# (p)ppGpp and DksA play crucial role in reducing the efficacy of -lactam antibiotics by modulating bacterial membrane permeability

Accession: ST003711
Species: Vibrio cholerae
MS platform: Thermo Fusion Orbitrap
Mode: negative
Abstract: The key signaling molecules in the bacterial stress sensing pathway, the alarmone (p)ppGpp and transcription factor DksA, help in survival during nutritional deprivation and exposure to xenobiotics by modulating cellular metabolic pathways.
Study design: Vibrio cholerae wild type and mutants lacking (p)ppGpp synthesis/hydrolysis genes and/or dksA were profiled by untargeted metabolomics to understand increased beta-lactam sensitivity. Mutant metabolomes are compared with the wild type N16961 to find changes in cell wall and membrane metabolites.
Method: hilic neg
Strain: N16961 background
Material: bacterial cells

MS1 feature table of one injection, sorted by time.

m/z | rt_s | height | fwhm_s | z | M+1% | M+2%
270.2158 | 609 | 5.7e3 | 19 | - | - | -
312.9268 | 609 | 5.0e3 | 39 | - | - | -
127.0011 | 612 | 4.4e4 | 58 | - | - | -
136.9226 | 616 | 5.5e3 | 250 | - | - | -
136.9414 | 616 | 5.4e3 | 167 | - | - | -
230.8453 | 618 | 5.4e3 | 23 | - | - | -
177.0920 | 618 | 5.2e3 | 83 | - | - | -
158.0821 | 618 | 5.0e3 | 78 | - | - | -
228.8481 | 620 | 1.0e4 | 143 | - | - | -
265.1481 | 620 | 5.7e3 | 165 | - | - | -
352.2132 | 620 | 5.4e3 | 106 | - | - | -
83.0249 | 621 | 3.9e4 | 191 | - | - | -
312.1722 | 623 | 8.6e3 | 129 | - | - | -
530.8499 | 623 | 5.6e3 | 253 | - | - | -
334.8384 | 625 | 1.0e4 | 346 | - | - | -
130.0872 | 627 | 2.7e4 | 501 | - | - | -
148.0515 | 627 | 6.9e3 | 44 | - | - | -
408.7710 | 627 | 6.8e3 | 163 | - | - | -
241.1810 | 627 | 5.7e3 | 198 | - | - | -
164.0208 | 627 | 5.3e3 | 67 | - | - | -
132.0202 | 628 | 6.0e3 | 35 | - | - | -
121.0405 | 628 | 5.5e3 | 41 | - | - | -
180.0877 | 630 | 6.7e3 | 209 | - | - | -
470.7899 | 630 | 5.5e3 | 28 | - | - | -
134.0471 | 632 | 4.0e4 | 18 | - | - | -
157.0869 | 634 | 3.6e4 | 225 | - | - | -
96.9599 | 634 | 5.5e3 | 129 | - | - | -
410.8263 | 634 | 5.2e3 | 60 | - | - | -
115.0399 | 636 | 4.4e4 | 101 | - | - | -
394.8595 | 636 | 1.5e4 | 278 | - | - | -
113.0606 | 636 | 5.8e3 | 319 | - | - | -
372.8127 | 637 | 6.5e3 | 317 | - | - | -
670.8376 | 637 | 6.2e3 | 135 | - | - | -
215.0328 | 637 | 5.5e3 | 23 | - | - | -
380.8894 | 639 | 5.2e3 | 21 | - | - | -
514.8185 | 639 | 5.1e3 | 167 | - | - | -
90.9356 | 643 | 6.7e3 | 246 | - | - | -
99.0450 | 643 | 5.1e3 | 143 | - | - | -
134.0470 | 646 | 3.5e4 | 9 | - | - | -
588.7512 | 646 | 6.0e3 | 87 | - | - | -
566.7877 | 648 | 6.8e3 | 193 | - | - | -
320.7469 | 648 | 5.5e3 | 87 | - | - | -
368.8932 | 650 | 1.4e4 | 703 | - | - | -
306.8533 | 650 | 5.2e3 | 7 | - | - | -
169.0618 | 651 | 5.3e3 | 28 | - | - | -
98.9667 | 653 | 5.1e4 | 80 | - | - | -
134.0471 | 653 | 3.8e4 | 25 | - | - | -
506.8886 | 653 | 7.2e3 | 19 | - | - | -
248.8688 | 653 | 5.4e3 | 133 | - | - | -
130.0409 | 653 | 5.1e3 | 230 | - | - | -
134.9444 | 655 | 5.8e3 | 28 | - | - | -
370.8334 | 659 | 1.8e4 | 722 | - | - | -
624.7463 | 659 | 5.0e3 | 42 | - | - | -
297.1532 | 660 | 1.6e4 | 328 | - | - | -
420.7212 | 660 | 7.0e3 | 113 | - | - | -
468.7922 | 660 | 6.5e3 | 133 | - | - | -
143.0712 | 662 | 3.8e4 | 21 | - | - | -
240.7983 | 662 | 6.0e3 | 81 | - | - | -
662.7671 | 664 | 5.3e3 | 99 | - | - | -
116.9723 | 666 | 5.9e4 | 32 | - | - | -
648.7907 | 666 | 5.9e3 | 163 | - | - | -
604.7827 | 667 | 5.2e3 | 46 | - | - | -
164.0464 | 667 | 5.1e3 | 73 | - | - | -
129.0556 | 669 | 4.2e4 | 67 | 1 | 8 | -
346.9283 | 669 | 5.7e3 | 62 | - | - | -
83.0249 | 671 | 4.0e4 | 30 | - | - | -
466.8703 | 671 | 9.5e3 | 172 | - | - | -
180.8399 | 673 | 9.4e3 | 50 | - | - | -
205.1598 | 673 | 7.3e3 | 228 | - | - | -
232.9791 | 673 | 5.1e3 | 50 | - | - | -
566.7695 | 674 | 5.5e3 | 69 | - | - | -
241.2174 | 678 | 1.1e4 | 261 | - | - | -
326.1109 | 678 | 6.4e3 | 293 | - | - | -
242.9855 | 678 | 5.1e3 | 32 | - | - | -
134.0470 | 680 | 3.9e4 | 9 | - | - | -
272.8381 | 680 | 7.8e3 | 11 | - | - | -
178.0621 | 682 | 5.3e3 | 184 | - | - | -
492.8369 | 683 | 6.1e3 | 138 | - | - | -
362.8201 | 685 | 8.1e3 | 96 | - | - | -
338.7755 | 685 | 7.1e3 | 83 | - | - | -
372.8313 | 685 | 5.0e3 | 18 | - | - | -
272.9135 | 687 | 5.5e3 | 75 | - | - | -
171.1026 | 689 | 3.7e4 | 211 | - | - | -
195.0775 | 689 | 5.4e3 | 27 | - | - | -
550.7955 | 689 | 5.1e3 | 32 | - | - | -
435.2696 | 692 | 6.2e3 | 20 | - | - | -
161.9445 | 692 | 5.0e3 | 154 | - | - | -
158.9700 | 698 | 3.1e4 | 704 | - | - | -
400.7578 | 698 | 6.1e3 | 41 | - | - | -
134.0471 | 699 | 3.5e4 | 18 | - | - | -
183.1026 | 699 | 5.8e3 | 119 | - | - | -
115.0399 | 701 | 4.4e4 | 30 | - | - | -
136.0515 | 701 | 9.7e3 | 167 | - | - | -
83.0249 | 703 | 4.9e4 | 131 | - | - | -
107.0249 | 703 | 9.6e3 | 223 | - | - | -
110.0358 | 703 | 8.4e3 | 98 | - | - | -
82.0296 | 703 | 7.9e3 | 20 | - | - | -
157.1233 | 705 | 3.0e4 | 396 | - | - | -
312.9327 | 705 | 6.4e3 | 259 | - | - | -
468.8105 | 707 | 1.1e4 | 473 | - | - | -
370.8907 | 707 | 7.6e3 | 179 | - | - | -
124.0515 | 707 | 5.4e3 | 212 | - | - | -
127.0011 | 708 | 4.2e4 | 46 | - | - | -
506.7481 | 710 | 5.9e3 | 96 | - | - | -
151.0512 | 710 | 5.2e3 | 200 | - | - | -
522.7794 | 710 | 5.1e3 | 73 | - | - | -
452.8365 | 714 | 8.6e3 | 282 | - | - | -
670.8379 | 714 | 5.1e3 | 53 | - | - | -
232.9756 | 715 | 5.0e3 | 136 | - | - | -
98.9667 | 719 | 4.9e4 | 98 | - | - | -
158.0902 | 719 | 5.9e3 | 126 | - | - | -
116.9723 | 721 | 5.9e4 | 30 | - | - | -
134.0471 | 721 | 4.2e4 | 28 | - | - | -
127.0011 | 721 | 3.7e4 | 18 | - | - | -
240.7982 | 721 | 6.4e3 | 119 | - | - | -
640.7199 | 721 | 5.4e3 | 80 | - | - | -
136.9414 | 721 | 5.2e3 | 344 | - | - | -
622.7497 | 723 | 6.3e3 | 50 | - | - | -
157.0869 | 728 | 3.9e4 | 75 | - | - | -
132.8677 | 728 | 5.0e3 | 82 | - | - | -
180.8399 | 731 | 8.3e3 | 50 | - | - | -
484.8420 | 731 | 6.4e3 | 73 | - | - | -
568.7673 | 731 | 6.0e3 | 14 | - | - | -
322.7441 | 731 | 5.6e3 | 331 | - | - | -
122.0358 | 733 | 8.2e3 | 223 | - | - | -
550.8137 | 735 | 8.1e3 | 245 | - | - | -
372.8311 | 735 | 5.2e3 | 27 | - | - | -
648.7908 | 737 | 5.8e3 | 110 | - | - | -
400.7579 | 737 | 5.6e3 | 140 | - | - | -
530.7925 | 737 | 5.1e3 | 51 | - | - | -
134.0471 | 738 | 3.8e4 | 18 | - | - | -
572.8604 | 738 | 8.2e3 | 21 | - | - | -
180.0877 | 738 | 5.4e3 | 44 | - | - | -
157.0517 | 738 | 5.0e3 | 12 | - | - | -
143.0712 | 740 | 4.1e4 | 163 | - | - | -
180.8398 | 740 | 5.9e3 | 9 | - | - | -
116.9723 | 742 | 5.7e4 | 106 | - | - | -
135.0309 | 742 | 5.5e3 | 28 | - | - | -
590.8144 | 744 | 5.4e3 | 27 | - | - | -
474.8834 | 747 | 1.1e4 | 411 | - | - | -
638.7231 | 747 | 5.1e3 | 66 | - | - | -
320.7469 | 747 | 5.0e3 | 30 | - | - | -
294.9032 | 749 | 4.9e4 | 727 | - | - | -
134.9444 | 749 | 6.3e3 | 19 | - | - | -
506.7479 | 751 | 5.9e3 | 37 | - | - | -
127.0011 | 754 | 3.9e4 | 35 | - | - | -
115.0399 | 754 | 3.9e4 | 14 | - | - | -
183.1026 | 754 | 5.2e3 | 74 | - | - | -
180.8399 | 758 | 9.9e3 | 35 | - | - | -
384.8672 | 761 | 1.8e4 | 637 | - | - | -
130.0409 | 761 | 5.2e3 | 80 | - | - | -
540.7456 | 763 | 6.3e3 | 221 | - | - | -
396.8577 | 763 | 6.0e3 | 60 | - | - | -
241.1810 | 765 | 7.1e3 | 172 | - | - | -
468.8678 | 765 | 6.6e3 | 133 | - | - | -
522.7794 | 765 | 6.0e3 | 19 | - | - | -
112.0038 | 765 | 5.8e3 | 51 | - | - | -
280.9274 | 765 | 5.6e3 | 151 | - | - | -
135.0310 | 767 | 6.2e3 | 94 | - | - | -
94.0296 | 767 | 5.1e3 | 384 | - | - | -
127.0011 | 769 | 4.0e4 | 46 | - | - | -
212.8741 | 770 | 5.0e3 | 34 | - | - | -
338.7755 | 772 | 5.5e3 | 167 | - | - | -
129.0556 | 776 | 4.3e4 | 89 | - | - | -
123.0198 | 776 | 8.4e3 | 127 | - | - | -
134.0471 | 777 | 3.8e4 | 46 | - | - | -
588.8346 | 777 | 6.9e3 | 89 | - | - | -
169.0618 | 777 | 5.2e3 | 113 | - | - | -
115.0399 | 779 | 4.4e4 | 25 | - | - | -
156.0665 | 779 | 5.4e3 | 87 | - | - | -
238.9108 | 779 | 5.2e3 | 14 | - | - | -
420.7785 | 781 | 5.7e3 | 19 | - | - | -
180.8400 | 783 | 7.4e3 | 53 | - | - | -
524.7715 | 788 | 7.9e3 | 23 | - | - | -
624.7463 | 788 | 6.0e3 | 135 | - | - | -
99.0450 | 788 | 5.6e3 | 94 | - | - | -
194.9556 | 795 | 5.3e3 | 165 | - | - | -
434.8648 | 795 | 5.1e3 | 30 | - | - | -
171.1026 | 797 | 3.7e4 | 92 | - | - | -
144.1110 | 797 | 2.9e4 | 214 | - | - | -
622.7493 | 797 | 5.2e3 | 94 | - | - | -
290.9358 | 797 | 5.1e3 | 165 | - | - | -
98.9667 | 799 | 4.7e4 | 48 | - | - | -
115.0399 | 799 | 4.3e4 | 21 | - | - | -
75.0086 | 799 | 3.8e4 | 234 | - | - | -
526.7689 | 799 | 6.6e3 | 51 | - | - | -
141.0304 | 801 | 6.1e3 | 148 | - | - | -
416.8413 | 801 | 5.1e3 | 43 | - | - | -
163.0399 | 802 | 7.4e3 | 124 | - | - | -
296.9013 | 804 | 1.3e4 | 500 | - | - | -
144.0746 | 804 | 5.3e3 | 55 | - | - | -
506.7482 | 804 | 5.1e3 | 50 | - | - | -
492.8368 | 806 | 6.4e3 | 176 | - | - | -
129.0556 | 808 | 4.2e4 | 34 | - | - | -
112.0038 | 808 | 5.4e3 | 10 | - | - | -
98.0246 | 810 | 3.3e4 | 230 | - | - | -
191.0197 | 811 | 5.7e3 | 78 | - | - | -
348.7863 | 811 | 5.7e3 | 180 | - | - | -
134.0471 | 813 | 4.0e4 | 43 | - | - | -
134.0358 | 813 | 9.2e3 | 28 | - | - | -
